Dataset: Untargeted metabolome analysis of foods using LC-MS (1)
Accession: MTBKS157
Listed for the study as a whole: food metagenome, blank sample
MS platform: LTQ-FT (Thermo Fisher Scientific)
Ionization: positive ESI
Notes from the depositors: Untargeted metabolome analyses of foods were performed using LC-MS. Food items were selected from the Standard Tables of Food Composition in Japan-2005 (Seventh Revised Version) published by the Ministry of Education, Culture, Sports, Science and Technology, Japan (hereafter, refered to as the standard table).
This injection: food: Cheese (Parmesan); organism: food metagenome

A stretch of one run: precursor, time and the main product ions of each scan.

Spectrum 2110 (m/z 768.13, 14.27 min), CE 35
527.36/74, 549.23/999, 615.17/35, 650.12/78, 652.37/34, 669.31/42, 710.40/50, 722.34/30, 732.22/40, 750.06/35

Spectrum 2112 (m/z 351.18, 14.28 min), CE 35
132.03/32, 220.02/999

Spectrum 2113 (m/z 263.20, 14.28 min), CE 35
132.03/160, 134.88/999, 141.86/74, 150.08/319, 166.07/552, 173.99/186, 191.13/403, 194.14/170, 199.08/478, 200.99/245,
202.33/106, 206.69/137, 215.65/72, 222.16/74, 227.09/133, 227.82/337, 245.08/544, 246.17/554

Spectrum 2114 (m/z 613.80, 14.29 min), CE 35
393.18/193, 394.27/999, 395.45/161, 440.69/175, 460.39/400, 482.18/696, 483.90/252, 495.19/419, 497.17/925, 498.18/421,
502.08/164, 523.34/171, 555.07/860, 556.06/164, 576.98/338, 578.25/181, 595.51/288, 596.30/214

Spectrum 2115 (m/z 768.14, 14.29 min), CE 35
527.35/35, 549.17/999, 617.07/32, 637.11/39, 650.20/33, 652.10/40, 669.34/35

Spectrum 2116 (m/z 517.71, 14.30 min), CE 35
298.13/108, 346.20/122, 375.37/204, 386.08/157, 387.11/180, 389.27/88, 399.83/74, 401.90/104, 403.26/802, 421.31/999,
457.07/130, 458.12/88, 459.12/91, 460.08/169, 481.03/163, 490.51/61, 499.16/132, 500.40/146

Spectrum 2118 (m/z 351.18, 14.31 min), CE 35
132.09/34, 220.08/999

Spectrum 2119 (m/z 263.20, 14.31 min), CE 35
132.05/999, 132.71/66, 134.91/763, 148.88/47, 157.80/57, 166.02/297, 170.01/46, 172.98/306, 190.94/110, 196.86/68,
199.17/223, 222.16/294, 228.08/234, 230.71/46, 233.04/70, 244.99/345, 246.13/837, 247.26/84

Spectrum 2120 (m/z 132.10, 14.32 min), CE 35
85.92/999

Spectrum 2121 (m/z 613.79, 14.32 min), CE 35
393.14/169, 394.34/478, 395.23/165, 404.36/179, 438.13/234, 439.28/201, 460.14/253, 463.26/247, 482.18/812, 483.10/180,
484.08/512, 496.17/200, 497.15/904, 498.04/488, 554.96/999, 556.29/322, 575.08/179, 577.08/404

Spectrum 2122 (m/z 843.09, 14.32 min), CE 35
524.62/290, 602.22/299, 623.21/430, 631.08/515, 711.36/999, 714.43/548, 720.29/346, 721.10/419, 723.17/715, 730.99/459,
738.84/490, 759.87/290, 785.16/288, 793.17/376, 797.11/537, 798.26/676, 807.20/507, 814.75/462

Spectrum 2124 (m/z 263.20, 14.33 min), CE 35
134.93/445, 152.78/40, 161.11/38, 166.12/183, 173.06/428, 173.70/187, 191.07/58, 194.14/99, 199.27/102, 201.20/91,
216.94/116, 219.10/54, 221.14/52, 221.97/34, 227.25/338, 228.12/191, 245.16/999, 246.16/295

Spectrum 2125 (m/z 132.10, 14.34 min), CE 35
85.92/999

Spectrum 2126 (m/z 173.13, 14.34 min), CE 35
85.65/55, 87.11/56, 99.07/33, 102.06/37, 103.14/33, 110.21/68, 116.00/493, 117.06/48, 125.86/66, 126.94/999,
128.11/116, 131.89/693, 142.67/108, 145.19/342, 155.15/250, 156.02/154, 158.58/30

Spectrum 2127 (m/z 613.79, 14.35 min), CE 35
393.28/300, 394.25/579, 402.04/241, 404.21/179, 462.10/230, 463.07/177, 464.15/172, 466.69/179, 467.37/168, 482.08/999,
483.24/218, 484.16/340, 494.95/281, 497.05/749, 498.11/732, 555.07/675, 556.13/257, 576.92/298

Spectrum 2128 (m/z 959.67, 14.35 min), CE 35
549.15/999, 742.36/285, 768.21/938, 792.31/478, 812.98/349, 828.07/413, 830.65/359, 841.18/300, 859.81/370, 861.29/279,
868.88/916, 870.14/313, 886.53/483, 893.94/318, 899.06/297, 900.29/311, 913.98/829, 923.07/566

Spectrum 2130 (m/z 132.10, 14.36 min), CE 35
85.94/999

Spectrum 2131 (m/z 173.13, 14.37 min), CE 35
72.13/55, 83.84/100, 88.08/39, 98.82/51, 99.92/30, 102.01/36, 112.02/158, 115.99/130, 126.49/320, 127.16/540,
130.19/112, 131.77/999, 142.95/62, 145.09/248, 154.97/238, 156.00/223

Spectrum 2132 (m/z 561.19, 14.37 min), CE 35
244.20/62, 268.08/219, 340.22/320, 358.14/318, 429.31/31, 445.20/38, 449.23/34, 453.26/31, 460.34/60, 471.20/999,
489.29/786, 543.26/505

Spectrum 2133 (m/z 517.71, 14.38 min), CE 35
211.93/133, 350.98/124, 367.29/202, 368.16/141, 375.28/136, 386.23/149, 387.13/339, 389.13/135, 403.24/999, 406.49/170,
419.00/129, 421.28/905, 459.36/174, 473.26/300, 481.06/235, 482.40/130, 499.12/260, 499.87/380

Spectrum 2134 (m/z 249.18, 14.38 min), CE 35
106.02/76, 114.83/73, 116.63/55, 117.99/433, 119.97/56, 132.02/455, 173.13/462, 177.00/173, 179.92/189, 185.19/55,
188.90/53, 191.04/236, 207.98/81, 213.13/225, 220.94/78, 231.12/999, 232.33/125, 235.05/63

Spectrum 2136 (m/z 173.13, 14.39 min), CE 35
84.09/34, 111.01/36, 115.99/405, 118.73/52, 125.93/237, 127.07/999, 128.08/175, 128.85/31, 130.55/43, 131.88/868,
144.94/125, 146.04/99, 155.03/505, 156.04/248

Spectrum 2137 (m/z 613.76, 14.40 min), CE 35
394.23/999, 395.10/215, 404.21/383, 460.36/535, 461.29/454, 463.02/199, 464.34/222, 482.16/995, 483.20/259, 484.14/574,
495.00/408, 496.39/613, 497.12/828, 498.14/697, 523.25/230, 555.05/904, 577.21/578, 596.04/214

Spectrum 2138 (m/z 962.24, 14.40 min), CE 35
405.09/566, 701.76/538, 719.56/999, 786.15/360, 831.26/398, 833.29/482, 844.28/330, 846.57/379, 872.27/384, 896.27/399,
905.03/523, 917.56/370, 918.80/350, 924.23/431, 926.15/790, 943.66/712, 944.86/509, 945.66/412

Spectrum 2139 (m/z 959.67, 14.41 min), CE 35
724.58/147, 768.24/581, 813.20/394, 828.01/999, 838.54/245, 841.06/190, 844.20/326, 853.00/222, 856.64/161, 866.62/171,
869.28/433, 878.82/380, 884.83/324, 892.42/177, 901.11/190, 914.12/180, 923.16/255, 941.57/220

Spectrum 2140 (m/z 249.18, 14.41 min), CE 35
114.88/127, 116.87/41, 131.96/38, 132.88/63, 134.00/101, 142.05/56, 151.95/56, 159.00/56, 160.01/37, 172.95/106,
176.87/197, 189.32/35, 191.17/249, 199.25/72, 202.98/107, 208.12/161, 231.03/999, 232.13/41

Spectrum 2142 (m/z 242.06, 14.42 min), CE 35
112.95/99, 124.01/546, 151.90/443, 170.04/999, 196.18/73, 224.05/939, 225.07/286

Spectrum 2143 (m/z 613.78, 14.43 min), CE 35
249.33/187, 394.43/373, 404.37/300, 439.42/199, 460.17/473, 461.11/242, 462.32/347, 482.10/999, 496.43/579, 497.25/859,
498.13/325, 552.97/218, 554.09/315, 555.27/610, 556.20/315, 567.16/320, 570.30/230, 578.17/306

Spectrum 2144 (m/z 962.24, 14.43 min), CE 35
555.51/137, 675.43/135, 701.40/186, 702.49/242, 719.54/999, 786.35/156, 810.84/130, 816.41/255, 830.97/435, 842.85/207,
868.48/203, 874.73/246, 896.08/345, 901.91/179, 922.09/165, 933.05/166, 943.79/161, 944.47/178

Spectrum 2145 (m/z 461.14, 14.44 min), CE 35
242.14/999, 328.62/30, 329.41/50, 443.39/78

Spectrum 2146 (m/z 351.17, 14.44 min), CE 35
147.01/86, 176.00/197, 219.91/259, 220.98/495, 221.58/81, 223.13/93, 234.08/86, 236.13/999, 237.12/155, 254.25/85,
263.23/90, 292.03/185, 294.08/963, 307.40/103, 308.27/153, 316.14/392, 334.26/160, 343.60/83

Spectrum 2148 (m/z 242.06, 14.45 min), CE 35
112.98/82, 123.96/542, 151.94/361, 169.95/999, 182.40/34, 196.02/115, 210.01/33, 224.04/912, 225.17/325

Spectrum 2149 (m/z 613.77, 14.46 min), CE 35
394.17/203, 413.21/290, 422.21/299, 427.15/578, 460.26/349, 462.38/286, 481.12/513, 482.04/566, 483.98/207, 495.16/305,
496.44/241, 497.04/391, 498.05/999, 555.52/262, 568.37/414, 570.16/273, 577.02/347, 596.18/275

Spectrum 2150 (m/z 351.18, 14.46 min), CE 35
176.22/48, 188.28/49, 197.28/66, 203.37/32, 220.04/823, 221.09/999, 237.23/42, 294.01/85, 308.16/66, 316.07/50,
334.08/53

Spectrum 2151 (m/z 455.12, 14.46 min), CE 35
236.03/51, 264.06/999, 323.19/51, 326.12/122

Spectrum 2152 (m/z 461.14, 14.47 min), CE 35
242.08/999, 330.06/126, 343.95/50, 372.02/34, 402.98/72, 406.97/33, 416.17/36, 417.05/41, 425.18/61, 443.21/101

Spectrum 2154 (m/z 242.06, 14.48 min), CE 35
112.85/110, 124.00/660, 151.86/232, 170.04/999, 195.99/90, 224.13/929, 225.20/322

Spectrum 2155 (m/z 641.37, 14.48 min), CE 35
221.15/97, 224.31/35, 263.07/59, 343.39/142, 351.30/47, 361.33/251, 362.24/66, 364.18/162, 379.24/999, 382.28/298,
400.34/220, 449.53/40, 450.22/50, 512.70/49, 523.35/45, 583.43/44, 606.49/38, 623.58/95

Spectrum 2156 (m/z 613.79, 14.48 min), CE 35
401.33/328, 421.93/155, 462.26/302, 464.78/327, 476.34/160, 482.07/999, 483.35/262, 484.26/465, 494.84/266, 496.11/382,
496.96/265, 498.20/297, 501.19/584, 505.33/169, 522.89/213, 550.26/297, 555.18/412, 576.66/667

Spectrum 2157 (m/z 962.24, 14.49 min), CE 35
296.82/268, 346.90/129, 606.47/205, 695.17/307, 701.47/231, 713.19/162, 716.13/100, 719.39/759, 749.16/410, 788.85/140,
795.05/116, 797.04/168, 813.16/394, 831.23/337, 844.21/142, 847.15/657, 902.54/166, 943.95/999

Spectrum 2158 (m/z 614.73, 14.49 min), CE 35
389.98/171, 423.38/486, 427.26/209, 428.13/167, 449.32/273, 461.60/379, 462.39/222, 477.24/170, 481.30/200, 483.07/693,
485.31/183, 496.12/149, 497.22/269, 499.13/999, 557.09/790, 569.12/162, 570.06/390, 596.32/171

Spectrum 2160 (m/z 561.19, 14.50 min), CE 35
268.08/107, 340.24/999, 358.17/186, 430.01/140, 441.15/165, 445.14/434, 449.33/177, 452.90/75, 457.02/108, 460.26/191,
471.21/996, 489.29/641, 490.22/92, 503.23/186, 505.19/204, 525.41/82, 543.37/669, 544.41/95

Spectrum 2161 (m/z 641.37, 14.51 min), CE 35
221.17/99, 263.09/52, 351.36/147, 361.34/332, 362.39/125, 364.28/240, 379.35/999, 382.38/340, 400.11/142, 428.29/112,
448.93/46, 450.05/149, 458.42/121, 513.41/60, 583.11/51, 597.37/48, 605.32/48, 623.53/178

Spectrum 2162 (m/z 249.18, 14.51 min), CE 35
114.80/90, 117.11/44, 119.99/53, 131.93/108, 159.93/37, 172.98/427, 176.89/43, 187.03/33, 189.98/51, 190.92/141,
202.96/61, 207.99/58, 212.90/108, 221.31/73, 231.04/999, 232.06/53

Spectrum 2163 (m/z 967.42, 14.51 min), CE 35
732.16/141, 775.27/375, 776.72/175, 777.93/145, 781.42/205, 836.00/361, 837.11/303, 841.18/409, 848.21/172, 849.43/456,
851.28/231, 876.96/999, 885.87/188, 904.66/318, 921.07/166, 921.76/343, 929.08/480, 949.24/184

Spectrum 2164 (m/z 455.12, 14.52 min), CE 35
236.04/56, 264.04/999, 323.16/35, 326.11/90, 397.06/32, 411.22/43, 437.08/47

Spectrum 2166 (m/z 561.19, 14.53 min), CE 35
250.13/47, 268.20/133, 340.14/849, 341.22/41, 358.29/386, 429.00/106, 429.90/50, 431.64/117, 445.10/156, 449.23/205,
460.43/59, 471.29/999, 489.31/952, 501.26/52, 503.15/53, 515.15/40, 525.08/81, 543.29/946

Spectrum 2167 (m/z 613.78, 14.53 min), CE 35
394.28/389, 401.13/584, 404.24/555, 421.05/296, 422.21/355, 427.21/372, 460.39/517, 462.23/666, 464.12/366, 482.19/631,
484.20/596, 495.28/445, 496.06/789, 497.00/999, 498.21/838, 554.35/301, 555.16/544, 575.13/293

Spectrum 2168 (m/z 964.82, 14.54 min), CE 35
415.94/431, 520.62/389, 670.04/349, 732.90/257, 772.17/824, 778.38/321, 788.04/953, 813.07/999, 835.35/649, 850.46/978,
869.14/529, 884.85/380, 900.05/269, 905.14/362, 907.31/336, 928.70/862, 935.38/939, 945.04/992

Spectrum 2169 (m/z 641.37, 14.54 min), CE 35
221.12/58, 231.02/60, 242.33/65, 351.47/68, 361.25/449, 362.32/117, 364.25/234, 379.37/999, 382.25/279, 400.38/184,
428.19/55, 494.22/73, 510.17/86, 513.24/75, 523.37/93, 583.30/123, 623.51/53, 624.31/52

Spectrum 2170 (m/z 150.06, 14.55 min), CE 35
103.97/302, 132.93/999

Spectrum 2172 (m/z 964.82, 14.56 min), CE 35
463.38/189, 682.09/188, 691.03/199, 751.11/198, 752.02/276, 788.63/609, 797.24/253, 815.21/874, 832.94/999, 835.32/495,
848.10/185, 849.06/263, 888.32/237, 898.78/169, 905.05/194, 927.97/410, 946.74/315, 965.03/250

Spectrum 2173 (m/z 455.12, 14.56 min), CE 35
236.14/59, 264.05/999, 323.11/80, 324.15/38, 325.95/97, 411.15/41, 438.19/34

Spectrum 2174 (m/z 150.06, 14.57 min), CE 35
103.99/287, 133.00/999

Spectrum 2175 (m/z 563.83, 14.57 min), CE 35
389.95/350, 413.23/222, 415.48/285, 432.09/644, 434.22/225, 435.14/878, 445.03/474, 446.16/313, 447.07/999, 448.07/287,
496.57/283, 505.19/388, 506.38/260, 519.24/353, 527.12/334, 527.95/394, 545.39/352, 546.28/235

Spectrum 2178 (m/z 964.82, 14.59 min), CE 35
538.09/334, 721.28/241, 743.12/373, 751.34/245, 770.22/339, 779.08/380, 789.83/384, 791.02/683, 793.25/283, 815.34/652,
833.10/545, 835.21/999, 844.98/497, 848.12/285, 885.26/280, 905.93/641, 919.97/484, 947.50/368

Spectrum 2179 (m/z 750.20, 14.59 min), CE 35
300.36/243, 536.30/270, 537.50/433, 560.43/275, 602.07/349, 618.06/999, 619.01/637, 621.12/329, 623.44/359, 631.01/373,
634.15/256, 663.41/369, 670.33/562, 692.20/748, 704.35/901, 716.15/257, 729.70/397, 749.85/360

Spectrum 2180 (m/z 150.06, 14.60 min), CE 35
103.93/302, 132.90/999

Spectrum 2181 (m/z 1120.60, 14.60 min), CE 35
603.60/232, 903.07/450, 906.39/254, 938.26/612, 991.11/999, 1001.28/352, 1005.02/579, 1029.65/298, 1041.01/345, 1044.29/991,
1084.20/175, 1093.56/746, 1101.88/88

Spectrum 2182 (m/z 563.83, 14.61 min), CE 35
343.30/184, 413.16/377, 432.07/850, 433.01/322, 434.06/329, 435.28/263, 444.87/311, 446.08/205, 447.07/999, 448.02/679,
473.27/305, 496.14/268, 506.14/226, 517.06/289, 519.16/277, 527.94/328, 545.25/367, 546.46/243

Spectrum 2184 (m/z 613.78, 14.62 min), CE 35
401.28/232, 403.57/247, 427.34/368, 460.39/537, 462.09/224, 463.09/373, 467.31/234, 482.27/999, 483.23/220, 484.17/254,
493.47/214, 497.15/383, 498.33/257, 556.15/290, 570.32/252, 577.53/399, 595.05/570, 596.16/468

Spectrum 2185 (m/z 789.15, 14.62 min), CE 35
576.31/221, 579.42/297, 598.17/223, 612.95/192, 643.05/196, 658.02/999, 670.99/425, 673.02/281, 675.16/223, 677.18/262,
691.41/219, 698.70/175, 704.82/240, 707.18/184, 723.61/240, 731.32/399, 752.99/573, 770.54/305

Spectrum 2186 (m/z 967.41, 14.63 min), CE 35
370.18/243, 540.73/150, 682.96/271, 723.94/276, 816.39/723, 817.71/108, 821.53/368, 827.10/201, 833.97/227, 836.32/999,
838.12/212, 851.38/249, 879.39/397, 888.73/227, 901.55/706, 929.03/194, 930.94/475, 945.06/396

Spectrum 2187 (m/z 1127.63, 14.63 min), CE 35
350.01/80, 459.96/82, 762.08/504, 846.20/186, 862.46/121, 872.83/202, 913.85/214, 918.08/233, 933.03/144, 953.36/73,
982.17/73, 995.88/108, 1024.51/576, 1052.41/302, 1053.52/92, 1059.49/999, 1127.90/104

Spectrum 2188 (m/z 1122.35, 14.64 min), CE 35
515.01/333, 621.05/171, 779.34/999, 830.55/447, 987.99/210, 990.12/184, 1026.63/995

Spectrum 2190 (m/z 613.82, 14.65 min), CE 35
377.06/392, 377.88/268, 393.20/227, 421.97/370, 460.17/362, 461.32/501, 464.41/999, 467.77/547, 481.29/277, 483.21/696,
485.08/246, 497.09/589, 550.22/249, 554.94/260, 577.28/325, 578.28/497, 595.09/358, 595.96/371

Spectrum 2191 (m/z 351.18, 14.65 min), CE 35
129.01/33, 129.95/38, 147.07/68, 184.14/33, 200.05/100, 201.06/65, 219.48/53, 220.08/999, 222.01/36, 235.04/42,
236.08/63, 254.11/33, 258.91/47, 291.00/53, 315.05/93, 333.13/82, 334.32/35

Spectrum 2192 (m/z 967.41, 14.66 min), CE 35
701.19/420, 702.16/369, 773.94/459, 778.71/936, 800.09/805, 808.40/397, 817.12/385, 818.14/405, 820.83/377, 838.12/376,
840.10/434, 848.67/709, 865.00/350, 879.20/848, 883.65/999, 907.28/994, 930.90/673, 949.03/798

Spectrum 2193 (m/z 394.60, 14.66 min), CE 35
191.03/631, 200.09/184, 264.09/187, 265.10/316, 278.06/183, 283.99/307, 305.13/741, 322.99/195, 325.84/221, 326.83/215,
333.27/266, 336.29/242, 348.85/369, 350.17/377, 350.92/290, 358.16/258, 359.19/776, 377.14/999

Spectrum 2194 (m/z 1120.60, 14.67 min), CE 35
770.69/224, 839.01/250, 893.84/417, 921.86/562, 949.02/417, 951.24/488, 971.38/266, 989.32/353, 990.97/218, 1015.14/353,
1027.83/228, 1030.13/999, 1046.41/275, 1061.88/363, 1064.45/781, 1085.80/257, 1102.39/277, 1106.95/712

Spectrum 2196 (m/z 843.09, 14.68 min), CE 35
472.29/999, 478.23/641, 526.21/285, 537.99/704, 607.30/386, 653.18/306, 669.87/273, 690.93/356, 694.11/840, 695.98/413,
712.03/441, 714.27/449, 724.46/217, 775.27/217, 782.50/734, 785.16/702, 807.06/356, 814.93/457

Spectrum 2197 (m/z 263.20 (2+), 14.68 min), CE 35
132.03/178, 133.82/69, 165.93/204, 173.01/579, 186.79/78, 191.15/84, 198.96/247, 202.46/116, 203.12/89, 217.15/107,
219.24/136, 220.02/108, 222.06/315, 227.11/85, 230.78/345, 232.89/89, 245.11/999, 246.07/155

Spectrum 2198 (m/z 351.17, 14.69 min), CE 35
131.93/47, 200.05/55, 217.02/71, 220.03/999, 222.07/44, 236.00/50, 305.24/51, 306.94/38, 313.02/41, 315.14/38,
333.24/45

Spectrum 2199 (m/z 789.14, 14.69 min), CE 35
449.13/510, 480.21/207, 487.31/268, 489.51/267, 518.57/204, 554.76/266, 567.55/398, 578.21/211, 595.14/387, 598.39/195,
657.69/999, 660.28/364, 670.67/327, 691.83/265, 704.89/443, 751.31/352, 753.06/771, 771.08/225
